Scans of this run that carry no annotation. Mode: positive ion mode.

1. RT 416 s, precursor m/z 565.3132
199.0219 22
212.8965 13
238.9840 29
275.1780 13
277.0220 17
302.9849 36
310.9911 13
327.9906 15
329.9279 16
332.8968 14
341.9911 15
344.9503 32
345.1201 18
347.0215 16
357.0768 29
370.0534 31
372.9967 42
386.0528 14
401.0331 72
401.9930 19
403.0489 100
403.9468 50
404.2003 29
426.1157 14
483.5531 16
502.8994 22
546.9764 17
547.2671 20

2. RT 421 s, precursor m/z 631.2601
283.0765 5
421.0826 7
433.0903 7
451.1116 100
452.1648 12
469.1096 23
470.1297 5

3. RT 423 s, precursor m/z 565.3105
175.1153 16
208.9908 16
223.1151 12
226.9580 26
235.8653 13
248.9595 49
265.0843 29
276.0841 14
316.9280 25
331.7427 20
368.0575 14
375.2091 16
383.0915 12
388.0529 53
401.2709 12
403.0767 100
404.0219 19
404.8968 41
492.1157 28
492.8032 73
501.2109 12
503.1783 14
519.1687 12
521.3650 16
528.8347 24
544.9361 34
545.2447 28
546.1158 30

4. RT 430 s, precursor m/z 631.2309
249.0524 14
278.9279 24
286.9284 17
313.1158 13
407.9035 18
408.7414 18
415.1468 32
441.9279 18
451.1200 100
467.9595 15
469.0781 43
469.2142 13
470.1216 32
472.1812 25
478.2428 15
485.1290 27
487.0851 16
554.8295 21
559.3035 14
568.8992 18
586.0131 88
593.1524 22
597.3654 14
598.2400 16
610.9595 35
611.2961 23
612.9285 23
614.0219 16

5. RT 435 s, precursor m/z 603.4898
185.0214 11
283.1111 35
286.0220 12
304.8966 10
320.9592 25
331.9325 24
338.8151 21
375.1164 12
414.0845 13
421.0606 16
424.1462 12
430.0529 29
440.9879 100
442.0581 40
499.0525 13
501.2769 30
521.9284 30
526.2098 16
537.8834 24
543.1157 13
555.7738 12
558.3026 11
567.0842 33
583.1272 54
584.1519 11
585.0576 16
586.1786 19
590.1882 49

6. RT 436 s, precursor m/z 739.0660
286.9904 9
294.9905 7
313.0842 6
352.7722 8
395.1156 14
411.1308 27
412.0049 8
413.1165 13
429.1280 100
430.0127 14
454.0219 12
557.2273 14
590.9597 7
591.2147 35
592.2668 7
594.1039 8
606.3972 6
619.3355 16
624.8968 6
675.3057 8
680.8344 7
691.2405 7
692.1155 7
696.4302 11
702.1781 6
719.2641 12
719.7112 11
720.2863 9

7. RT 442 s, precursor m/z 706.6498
232.8502 26
247.9287 5
363.9906 6
366.1481 15
367.0219 5
380.3263 5
398.1667 50
399.0842 7
460.0843 5
492.2433 4
516.0530 7
540.1487 5
545.9131 5
558.1781 6
560.3090 100
561.2319 27
591.8362 9
597.3341 4
644.2720 7
657.9351 7
658.3674 5
659.2432 6
660.3016 7
670.2726 5
672.3665 4
686.2954 11
687.1816 6
691.3967 6

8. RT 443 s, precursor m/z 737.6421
227.0341 6
255.0530 5
267.1104 6
282.9279 6
313.0305 11
353.1624 6
363.0284 5
375.0761 7
381.1658 5
383.0331 5
393.0454 12
394.1248 6
401.0728 7
411.0672 39
412.0371 21
428.1155 5
429.0700 100
429.7777 5
430.0832 16
506.1804 5
573.1439 7
591.1930 34
592.2504 16
608.9913 5
619.0981 8
717.2448 10
719.3115 8
720.3276 5

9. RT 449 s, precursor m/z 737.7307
269.0132 6
285.2122 4
294.9859 6
324.0332 7
329.0845 6
363.0877 11
366.1554 7
393.0660 10
394.0879 6
411.0828 80
412.1081 14
412.3469 4
429.1057 100
430.1206 23
494.0222 4
557.1923 6
563.4905 4
574.1890 5
591.2498 55
605.1484 6
621.1796 4
625.9281 4
717.4702 5
718.2402 6
718.4261 10
718.9603 7
719.3891 16
721.5123 5

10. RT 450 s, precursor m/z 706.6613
283.0530 5
363.0125 5
381.1034 5
383.1159 4
396.9911 11
398.1652 39
399.1795 10
471.3028 7
477.1157 8
546.2722 7
559.0553 7
560.2321 100
561.2591 30
562.3882 9
570.3680 4
571.1171 6
575.2356 14
590.2405 9
615.0611 9
616.2717 4
635.8664 5
663.3346 4
663.8370 7
670.3654 5
686.1783 4
686.9905 5
687.4599 12
704.4247 6

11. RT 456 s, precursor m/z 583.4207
236.8976 33
294.0529 16
309.1154 24
339.0556 25
398.0534 12
400.2090 21
403.0530 14
417.2413 23
420.0604 32
421.0475 100
422.0694 24
430.9902 12
468.1026 17
469.0840 11
470.8045 19
471.8654 19
480.9902 12
482.0530 14
503.9307 23
505.4842 17
511.0850 19
523.8971 21
524.8030 12
536.0768 15
546.4337 33
563.0551 12
564.3739 16
566.0667 15

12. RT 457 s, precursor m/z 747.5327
282.9594 25
296.8347 28
328.9739 75
354.0532 38
358.3055 27
383.4594 40
401.0219 75
439.2740 53
465.1172 23
499.0536 36
512.2098 36
547.1478 29
580.8035 24
600.0846 35
627.0529 35
627.2471 29
630.4706 61
638.1465 30
669.1179 35
671.1468 28
700.1469 31
727.3034 57
727.8807 36
728.2980 100
729.2867 74
729.4852 81
730.2101 32
731.3970 32

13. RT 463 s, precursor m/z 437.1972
168.9695 12
230.1152 3
254.9594 5
256.1163 11
283.2412 5
302.9200 100
303.9619 3
315.9285 11
321.9916 3
349.0209 3
364.9905 8
367.3041 9
386.1778 5
391.0219 10
407.1464 4
417.0226 17
418.0003 5
419.1219 18

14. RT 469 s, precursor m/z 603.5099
192.9592 4
199.0225 7
201.0285 11
211.0355 4
213.1244 6
214.0219 5
227.0166 20
228.0879 6
240.9702 28
242.0728 20
257.0292 7
311.0248 3
412.9592 4
425.0897 24
425.9831 3
426.3455 4
538.6323 3
547.1550 26
548.0266 4
556.1810 5
559.1782 3
561.1467 3
572.3616 4
585.0220 3
586.2456 5
588.2131 100
589.2205 47

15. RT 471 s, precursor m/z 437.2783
132.9271 9
161.0171 4
163.1750 39
214.9594 64
229.0839 20
273.8657 39
302.8920 6
304.1769 11
311.1154 32
322.8675 55
334.8967 30
361.1141 10
378.2384 10
395.0532 22
400.8640 14
417.1468 52
417.9595 63
419.0124 100
425.8967 73

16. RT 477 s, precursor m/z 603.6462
170.8780 68
181.0219 36
213.0841 57
241.3034 40
257.1783 30
276.0216 35
322.8667 53
356.8654 53
401.0153 61
407.0528 45
421.2722 30
424.8457 42
432.1473 38
440.0842 66
447.0359 51
454.8031 54
470.7480 27
503.7721 72
547.1008 100
569.4276 29
584.2946 60
584.7426 28
585.2638 60
585.5021 35
586.3283 33
587.3495 51
588.1471 85
589.2826 68

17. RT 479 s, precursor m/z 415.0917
117.0851 20
119.0457 100
120.0827 26
133.0246 16
144.8898 7
150.9282 13
151.1521 15
227.9590 8
228.7724 12
234.9589 10
246.9583 3
251.0202 4
258.9535 38
275.9896 3
278.9901 3
279.9903 8
294.9285 27
295.1213 19
295.9269 3
299.1467 9
356.8015 4
373.2403 7
395.2720 7
397.0324 64

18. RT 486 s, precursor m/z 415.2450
117.0465 4
119.0717 100
120.0436 11
127.0019 5
133.0684 18
144.9537 4
246.9619 3
250.9552 3
258.9743 4
276.9254 9
294.9178 25
397.0136 12
397.9894 5

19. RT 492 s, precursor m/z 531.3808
221.9279 11
231.9276 25
234.9738 100
235.1405 18
252.2432 10
260.9493 12
278.9765 26
301.1348 18
306.8929 41
309.0219 17
321.1469 23
329.0530 15
361.1707 42
392.0536 11
396.9810 71
410.0217 25
410.9299 93
411.1480 38
412.0522 21
468.9255 13
471.1781 23
481.8672 20
496.3537 18
497.1459 11
499.1540 21
499.3062 14
510.8970 51
511.2809 12

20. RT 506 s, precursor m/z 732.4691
225.0841 7
232.2092 9
270.0531 16
282.1146 12
291.0219 11
293.0848 17
300.1826 9
304.9592 9
318.1528 100
436.9793 62
438.9590 12
457.8969 8
471.5198 11
488.0851 16
525.2717 15
559.4899 7
569.9336 10
575.2720 10
579.1163 7
585.1298 21
597.0842 9
615.2103 7
619.0535 16
642.0528 11
682.9907 7
698.2423 8
715.3766 43
716.1470 14

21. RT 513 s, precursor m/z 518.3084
177.9591 10
183.9260 100
184.9537 7
191.8966 4
202.1465 5
243.0126 8
250.9906 7
280.8966 4
282.8654 6
326.9591 6
346.3359 6
355.8964 3
368.9429 6
371.8058 6
396.0220 4
452.8340 5
453.1206 6
454.8340 3
461.0536 3
470.8416 7
472.9594 6
483.2453 7
490.0566 4
498.3975 6
499.1443 15
500.1368 90
500.8028 7
501.0668 12

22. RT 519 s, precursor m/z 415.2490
115.0840 6
116.1155 4
118.0743 3
119.0624 100
119.9588 9
129.0217 6
133.0078 22
141.0843 3
187.0221 4
189.1461 5
228.9476 6
229.8660 4
236.2422 3
239.9906 6
246.9279 5
247.1502 10
251.1466 5
265.0530 7
270.8353 10
276.9811 31
279.0051 12
294.9632 52
380.0226 5
391.8027 5
396.8294 10
396.9795 5
397.1829 13
398.0752 7

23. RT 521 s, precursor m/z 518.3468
183.9382 17
254.2093 9
279.9901 5
291.0218 6
294.1078 7
323.0235 7
325.9276 5
326.9904 4
329.8655 32
347.0222 7
407.0233 9
413.0842 6
422.9597 5
452.1466 4
456.1505 4
471.7711 3
473.9274 4
477.0532 9
482.3048 11
487.7715 9
498.1522 6
499.1157 7
500.0792 100
500.2305 27
500.6828 12
501.0714 17
501.3957 15
515.9907 4

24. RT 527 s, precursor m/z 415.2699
119.0925 100
120.0412 18
132.8715 43
133.0091 6
144.9545 4
150.9278 25
182.9902 16
189.0532 20
213.0529 29
246.8673 33
250.9280 37
277.0223 19
278.9885 13
294.8437 39
294.9915 31
395.8345 13
397.7902 3
398.1473 21

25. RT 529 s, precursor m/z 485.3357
176.9907 9
244.9898 6
282.9452 9
325.0894 5
337.0786 8
338.0849 6
375.0217 6
379.1371 10
381.0044 7
384.8347 4
407.0530 7
409.9298 10
421.0917 7
427.1153 5
431.0547 30
431.9587 8
432.2450 11
437.0427 20
438.1787 7
447.1779 5
449.1418 98
450.1229 11
454.8345 5
465.0217 9
466.3029 8
467.0931 100
468.1140 6
468.9930 7

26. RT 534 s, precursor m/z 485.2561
229.9905 17
233.2084 7
248.9272 11
250.0830 8
291.1140 7
321.1466 20
325.3340 12
328.1777 13
333.0530 18
336.8663 13
339.1448 6
343.0529 12
353.1153 12
355.2776 57
367.0835 25
408.9603 28
420.4891 10
426.0907 26
440.2721 11
448.3654 12
449.0309 10
450.1754 25
455.0574 16
465.0749 38
467.2520 100
468.0511 15
468.2525 18
469.3671 25

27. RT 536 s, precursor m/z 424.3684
123.9897 100
133.9275 7
139.8800 20
140.0353 9
167.8650 5
194.9591 7
242.9165 11
255.0215 10
267.0527 8
296.3041 9
298.3344 12
309.9160 32
320.0534 12
320.2855 4
339.9593 9
340.8963 6
357.1450 4
365.9995 7
371.1457 4
381.1149 8
388.1463 9
391.1779 6
397.2724 9
401.9923 18
404.9031 8
406.9886 19
422.8658 13

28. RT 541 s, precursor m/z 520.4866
183.9488 100
184.9723 5
502.1877 75
503.1731 18

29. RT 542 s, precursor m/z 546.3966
170.9592 14
198.0410 23
198.2114 39
215.9905 26
272.0067 29
282.0534 11
290.0154 75
290.9171 18
324.8344 23
360.0221 11
419.0533 20
441.1781 15
444.2719 32
456.0532 13
456.3990 27
483.0215 16
483.2141 17
483.8970 16
484.1227 14
485.0268 83
486.0705 12
496.4596 15
500.2712 20
511.2837 16
526.1384 12
528.3133 100
529.2311 42
538.2407 19

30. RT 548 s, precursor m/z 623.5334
287.8377 8
351.0266 17
362.9908 6
369.0396 31
404.9094 12
422.9784 100
424.9226 10
441.0266 18
444.0373 8
476.8489 6
477.1473 26
478.0440 12
495.1022 84
520.9870 5
551.1284 47
552.0972 25
569.1675 58
570.1661 8
571.0249 7
577.9910 9
586.6491 6
588.3970 14
603.2299 25
603.4421 5
604.1987 19
605.1950 7
621.1179 5
621.3210 8

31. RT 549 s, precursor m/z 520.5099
183.9693 100
184.9435 5
437.8032 4
501.1721 4
502.1674 81
502.6843 4
503.1562 20

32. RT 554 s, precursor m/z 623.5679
198.8656 16
270.1468 12
286.0219 27
348.9253 12
382.8903 13
412.9562 11
422.9668 60
423.8661 15
425.0265 11
441.0841 14
456.1746 22
473.1476 13
477.1511 21
495.1430 49
528.1160 25
539.8378 18
542.1970 23
551.1932 28
553.0530 11
567.5535 11
569.0839 20
570.0550 13
603.3073 73
604.2402 48
604.8052 16
605.1842 16
606.1981 13
621.3608 100

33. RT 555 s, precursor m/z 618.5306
176.8932 11
218.9909 4
220.8656 13
265.0064 17
272.9486 6
282.9951 8
285.9282 4
331.8755 6
340.9594 5
370.7745 8
411.9291 6
437.8968 5
459.0672 30
460.0390 13
481.2718 5
483.1479 4
499.1951 10
516.9338 4
572.9905 4
591.1782 5
598.2147 4
598.6065 10
598.9279 5
599.2974 100
600.2827 42
601.0259 12
601.2316 17
601.5637 5

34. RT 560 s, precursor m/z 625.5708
192.8661 7
263.9136 4
267.0216 5
285.9509 4
299.0150 14
326.9419 6
332.0074 5
348.9666 100
349.9441 14
351.0209 6
378.9595 6
418.9922 55
419.9913 9
420.9610 9
467.9637 5
468.9869 47
469.9994 13
470.8624 10
471.1509 5
493.1155 3
570.2305 8
605.1855 8
605.7883 8
606.2231 29
606.8926 5
607.2563 12
608.0929 5
609.1949 4

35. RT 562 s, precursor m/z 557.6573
159.0942 12
251.1281 8
309.1032 8
335.1807 9
355.1237 10
367.1465 8
383.1541 8
387.1180 12
401.2621 15
402.1389 9
405.2272 8
409.1989 8
411.1729 10
415.1736 8
423.1743 13
429.1322 14
433.2526 9
437.2000 15
459.1764 12
465.2046 8
473.1652 11
501.3909 8
503.1761 9
504.3026 8
521.2889 88
522.2988 34
539.3145 100
540.4031 43

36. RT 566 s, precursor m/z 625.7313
262.9905 13
322.0844 14
331.8033 29
344.9908 15
348.9836 40
349.9833 25
376.3037 24
384.8661 32
388.9909 14
391.0220 13
392.9657 28
397.1467 15
418.9727 100
419.9048 22
469.0002 37
469.8968 13
489.9283 18
490.9309 28
525.3655 13
538.9592 13
556.3343 15
573.2545 26
582.3344 14
588.2195 25
605.2268 26
606.2916 27
607.2545 26
623.2194 19

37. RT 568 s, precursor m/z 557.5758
227.0072 10
242.9901 13
292.8573 20
340.0844 10
380.1469 13
394.0900 16
398.1781 13
400.0841 13
410.2613 11
420.0844 12
470.2866 26
472.1164 15
495.9905 17
510.9970 16
511.9567 16
513.2719 21
517.3964 12
519.1779 25
521.2469 16
522.1477 34
537.2297 39
538.1594 32
538.8450 11
539.1827 100
540.2079 34
540.3745 40
541.1039 21
546.2094 17

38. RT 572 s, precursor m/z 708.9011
233.0570 4
254.9409 3
277.0875 19
279.0986 3
321.0139 13
343.0245 3
353.0037 5
578.9878 5
579.2252 6
603.2607 7
647.2572 5
691.3300 100
692.3521 19

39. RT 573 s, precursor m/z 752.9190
219.0203 5
252.7721 4
277.1166 11
278.1390 6
321.0741 18
352.9908 4
403.0856 4
427.0315 3
454.8988 4
471.0844 3
497.0879 3
535.2032 4
647.0618 3
717.1472 5
734.1782 4
734.6212 5
735.4052 100
736.4077 22

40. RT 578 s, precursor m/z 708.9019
233.1153 4
255.0395 3
277.0919 17
279.0222 4
299.0427 4
321.0455 10
343.0602 4
397.0273 3
579.2526 12
603.2350 4
647.2955 6
691.3327 100
692.3113 20
706.3871 4

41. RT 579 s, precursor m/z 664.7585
233.0529 3
255.0098 3
277.0769 14
321.0583 16
535.0850 9
536.1536 4
559.1328 4
603.3162 5
607.3224 4
647.3439 100
648.3422 22

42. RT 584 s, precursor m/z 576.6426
176.9970 4
255.0583 4
277.0387 13
320.9444 5
447.0268 12
558.7996 4
559.2493 100
560.2312 19

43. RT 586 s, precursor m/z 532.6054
320.9934 6
403.0563 16
404.0475 6
515.1857 100
515.8246 3
516.1350 21

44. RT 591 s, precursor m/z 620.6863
221.0147 4
233.0770 3
277.0483 6
298.9637 4
321.0123 13
491.1306 8
496.6833 3
559.2523 4
572.1360 4
601.1669 3
602.6655 5
603.2598 100
604.2867 19

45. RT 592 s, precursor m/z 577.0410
234.9736 4
277.0366 13
279.0791 3
292.8907 3
301.0391 3
320.9953 7
367.0853 3
447.0655 11
448.0444 4
471.0791 7
515.2783 3
557.1371 4
559.2302 100
560.1624 21
560.3468 3
561.1553 5

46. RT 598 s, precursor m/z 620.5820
206.9905 5
234.9549 5
248.9907 7
277.1072 17
321.0447 13
321.8655 6
353.1155 10
367.0753 7
369.0842 6
381.1469 6
403.0385 10
474.7718 7
491.0353 16
505.2717 6
515.2266 12
538.9597 5
546.8044 5
547.2761 5
558.2094 9
558.9279 10
573.2092 6
600.2244 9
601.4111 20
602.3423 11
602.8934 5
603.2810 100
604.2638 22
606.1935 5

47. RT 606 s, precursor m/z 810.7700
247.0957 3
279.0336 3
291.0722 24
299.0576 7
308.9916 5
323.0255 4
335.0901 7
352.9973 3
398.9942 3
440.9440 5
573.1230 3
603.2219 7
661.3619 4
662.2487 4
749.4001 10
775.5192 3
792.7874 4
793.4593 100
794.3969 27

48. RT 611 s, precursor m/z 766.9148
247.0339 4
291.0901 20
335.0284 8
661.3340 4
705.4180 8
748.4957 3
748.8702 5
749.4181 100
750.4001 26

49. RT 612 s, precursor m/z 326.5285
186.1145 100
199.9279 3

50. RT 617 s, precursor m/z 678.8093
291.0713 17
308.9498 4
335.0222 10
535.1196 10
573.3132 5
617.2945 5
660.8564 6
661.3677 100
662.3517 19

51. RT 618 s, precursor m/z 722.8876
247.0471 3
291.0422 21
309.0624 3
315.0746 3
317.0055 3
335.1017 8
343.1116 4
397.0115 3
441.1710 3
579.2188 5
617.3873 6
661.4078 7
705.3687 100
706.3716 20

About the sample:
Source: Fungi
MS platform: amaZon X
Preparation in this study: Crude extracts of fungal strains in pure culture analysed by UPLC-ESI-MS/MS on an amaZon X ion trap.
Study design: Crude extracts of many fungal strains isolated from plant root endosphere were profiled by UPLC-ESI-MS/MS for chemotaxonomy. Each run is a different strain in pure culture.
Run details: method: UPLC-ESI-MS/MS, amaZon X; setting: root endosphere isolate; material: crude extract of pure fungal culture
Data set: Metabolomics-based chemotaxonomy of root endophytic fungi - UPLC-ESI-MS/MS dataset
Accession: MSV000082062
